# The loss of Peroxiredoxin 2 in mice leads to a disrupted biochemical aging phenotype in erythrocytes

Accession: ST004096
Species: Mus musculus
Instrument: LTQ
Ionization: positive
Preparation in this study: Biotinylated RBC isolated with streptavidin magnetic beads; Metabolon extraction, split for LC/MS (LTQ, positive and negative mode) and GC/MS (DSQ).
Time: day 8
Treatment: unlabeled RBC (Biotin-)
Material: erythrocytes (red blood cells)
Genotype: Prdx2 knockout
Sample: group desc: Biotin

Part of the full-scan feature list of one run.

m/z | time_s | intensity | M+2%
358.1 | 161 | 1.7e5 | 6
593.7 | 164 | 1.0e5 | -
200.0 | 165 | 4.9e7 | -
202.0 | 165 | 1.6e7 | 1
398.7 | 165 | 1.1e6 | -
400.7 | 165 | 6.7e5 | 21
397.9 | 165 | 1.8e5 | -
402.1 | 171 | 1.6e5 | 5
124.1 | 176 | 9.9e4 | -
244.0 | 177 | 1.1e7 | -
246.0 | 177 | 1.0e7 | 1
488.5 | 177 | 2.7e5 | -
486.6 | 177 | 1.5e5 | -
490.6 | 177 | 9.6e4 | -
260.2 | 178 | 2.0e5 | -
195.9 | 179 | 2.3e5 | -
197.0 | 179 | 1.8e5 | -
446.2 | 180 | 1.2e5 | 4
299.1 | 187 | 7.0e5 | 11
454.9 | 190 | 6.3e5 | 5
239.1 | 190 | 5.9e5 | 4
234.0 | 191 | 7.0e6 | 2
217.1 | 191 | 2.8e6 | 2
449.5 | 191 | 3.9e5 | -
275.9 | 191 | 1.2e5 | -
139.2 | 191 | 1.5e5 | -
327.1 | 196 | 3.8e5 | 14
151.1 | 204 | 1.5e6 | 3
173.0 | 204 | 1.1e5 | -
150.2 | 205 | 2.0e5 | -
446.9 | 213 | 1.3e5 | -
166.1 | 213 | 1.1e5 | -
199.0 | 213 | 4.4e6 | 3
182.1 | 213 | 2.3e6 | 3
204.1 | 213 | 5.1e5 | -
361.7 | 213 | 2.1e5 | 13
580.1 | 213 | 1.0e5 | -
197.9 | 213 | 1.8e7 | -
181.1 | 213 | 8.6e6 | -
203.1 | 213 | 1.4e6 | -
360.8 | 213 | 3.1e5 | -
378.6 | 213 | 2.9e5 | 7
360.1 | 213 | 2.6e5 | -
136.2 | 213 | 2.2e5 | -
593.9 | 213 | 1.1e5 | -
594.9 | 213 | 1.0e5 | -
383.9 | 213 | 9.9e4 | -
180.2 | 214 | 1.1e6 | -
135.1 | 214 | 8.8e5 | -
377.6 | 214 | 5.6e5 | -
382.8 | 214 | 1.5e5 | -
445.9 | 214 | 1.5e5 | -
179.2 | 214 | 1.2e5 | -
375.9 | 214 | 1.1e5 | -
202.2 | 214 | 2.0e5 | -
376.6 | 214 | 1.5e5 | -
579.0 | 214 | 9.5e4 | -
444.9 | 214 | 9.5e4 | -
124.1 | 217 | 1.0e5 | -
173.0 | 218 | 1.5e5 | -
197.1 | 219 | 1.5e5 | -
315.9 | 227 | 1.2e5 | -
172.1 | 227 | 1.2e5 | -
150.1 | 227 | 1.5e6 | -
151.1 | 227 | 5.7e5 | -
167.0 | 227 | 2.3e5 | -
149.1 | 228 | 1.1e5 | -
377.9 | 229 | 1.8e5 | 11
377.0 | 229 | 1.4e5 | -
361.1 | 235 | 1.5e5 | -
206.1 | 235 | 9.9e4 | -
288.2 | 237 | 2.5e6 | 2
318.9 | 237 | 2.9e5 | -
320.0 | 237 | 1.4e5 | -
324.3 | 237 | 1.3e5 | -
302.1 | 237 | 1.1e5 | -
478.2 | 246 | 1.2e5 | 7
211.9 | 251 | 1.8e6 | 4
195.1 | 251 | 3.8e5 | -
195.9 | 251 | 1.9e5 | -
217.1 | 251 | 1.3e5 | -
254.0 | 251 | 1.2e5 | -
278.2 | 254 | 1.2e7 | 2
590.9 | 254 | 1.0e5 | -
666.2 | 256 | 3.2e5 | 12
314.2 | 261 | 1.1e5 | -
226.0 | 274 | 1.1e6 | -
227.0 | 274 | 3.0e5 | -
209.1 | 274 | 2.1e5 | -
231.1 | 274 | 1.0e5 | -
268.0 | 274 | 9.5e4 | -
514.2 | 276 | 1.3e6 | 10
390.0 | 276 | 1.3e5 | 16
316.3 | 276 | 4.5e5 | 4
332.9 | 277 | 1.0e5 | 27
330.9 | 278 | 5.2e5 | -
331.9 | 278 | 2.5e5 | -
314.1 | 278 | 1.8e5 | -
268.2 | 278 | 1.5e5 | -
336.2 | 278 | 1.4e5 | -
330.0 | 278 | 1.4e5 | -
315.1 | 278 | 9.5e4 | -
615.2 | 280 | 5.8e5 | 8
223.0 | 281 | 3.6e5 | -
576.5 | 283 | 1.3e5 | -
586.2 | 284 | 1.4e5 | -
595.1 | 284 | 1.2e5 | -
585.4 | 284 | 1.2e5 | -
594.2 | 284 | 1.3e5 | -
603.0 | 285 | 2.0e5 | 24
484.2 | 285 | 9.4e4 | 9
611.8 | 285 | 2.4e5 | -
760.2 | 285 | 1.3e5 | 24
621.4 | 285 | 2.6e5 | 10
771.3 | 285 | 9.6e4 | -
629.4 | 286 | 3.3e5 | -
528.2 | 286 | 1.7e5 | 15
626.1 | 286 | 1.3e5 | -
638.2 | 286 | 3.2e5 | -
639.1 | 286 | 2.2e5 | -
647.0 | 287 | 3.8e5 | -
542.2 | 287 | 1.9e5 | -
649.0 | 287 | 1.7e5 | -
543.1 | 287 | 1.6e5 | -
804.2 | 287 | 1.3e5 | -
652.4 | 287 | 1.1e5 | -
655.8 | 287 | 3.0e5 | -
656.8 | 287 | 2.9e5 | 12
549.5 | 287 | 2.4e5 | -
550.4 | 287 | 2.0e5 | -
551.3 | 287 | 1.1e5 | -
171.2 | 287 | 1.0e5 | -
673.5 | 287 | 4.2e5 | -
664.6 | 287 | 3.7e5 | -
564.2 | 287 | 2.3e5 | -
826.2 | 287 | 1.8e5 | 29
557.8 | 287 | 1.7e5 | -
661.2 | 287 | 1.5e5 | -
659.8 | 287 | 1.2e5 | -
158.2 | 287 | 1.0e5 | -
682.2 | 288 | 3.4e5 | -
571.6 | 288 | 3.3e5 | -
580.0 | 288 | 2.9e5 | -
565.1 | 288 | 2.9e5 | -
675.3 | 288 | 2.8e5 | -
683.1 | 288 | 2.7e5 | -
837.2 | 288 | 1.3e5 | -
848.2 | 288 | 1.1e5 | -
561.7 | 288 | 1.1e5 | -
568.5 | 288 | 1.0e5 | -
691.0 | 288 | 4.9e5 | -
579.0 | 288 | 4.5e5 | -
572.4 | 288 | 4.0e5 | 26
684.1 | 288 | 2.3e5 | -
859.3 | 288 | 1.7e5 | -
687.6 | 288 | 1.5e5 | -
575.9 | 288 | 1.5e5 | -
244.1 | 288 | 1.2e5 | -
678.7 | 288 | 1.1e5 | -
680.8 | 288 | 1.1e5 | -
685.9 | 288 | 1.1e5 | -
587.2 | 289 | 4.8e5 | -
700.9 | 289 | 3.9e5 | 29
586.3 | 289 | 3.8e5 | -
579.7 | 289 | 3.1e5 | -
696.5 | 289 | 2.8e5 | -
693.0 | 289 | 1.8e5 | -
870.3 | 289 | 1.7e5 | -
256.0 | 289 | 1.5e5 | -
576.3 | 289 | 1.3e5 | -
881.5 | 289 | 1.3e5 | -
584.1 | 289 | 1.3e5 | -
689.5 | 289 | 1.2e5 | -
589.7 | 289 | 1.0e5 | -
708.8 | 289 | 5.2e5 | -
718.4 | 289 | 5.0e5 | -
717.5 | 289 | 4.9e5 | -
593.6 | 289 | 4.8e5 | -
601.8 | 289 | 4.7e5 | -
601.0 | 289 | 4.3e5 | -
710.6 | 289 | 2.8e5 | -
595.3 | 289 | 2.1e5 | -
583.6 | 289 | 1.9e5 | -
705.3 | 289 | 1.9e5 | -
714.0 | 289 | 1.5e5 | -
590.8 | 289 | 1.5e5 | -
707.2 | 289 | 1.2e5 | -
616.2 | 289 | 3.0e6 | 10
608.3 | 289 | 3.6e5 | -
610.2 | 289 | 3.3e5 | -
728.2 | 289 | 3.0e5 | -
727.3 | 289 | 2.5e5 | -
614.3 | 289 | 2.4e5 | -
722.8 | 289 | 1.1e5 | -
596.9 | 289 | 1.1e5 | -
731.2 | 289 | 1.1e5 | -
604.3 | 289 | 1.1e5 | -
623.0 | 290 | 6.1e5 | -
735.1 | 290 | 4.6e5 | -
624.0 | 290 | 4.2e5 | -
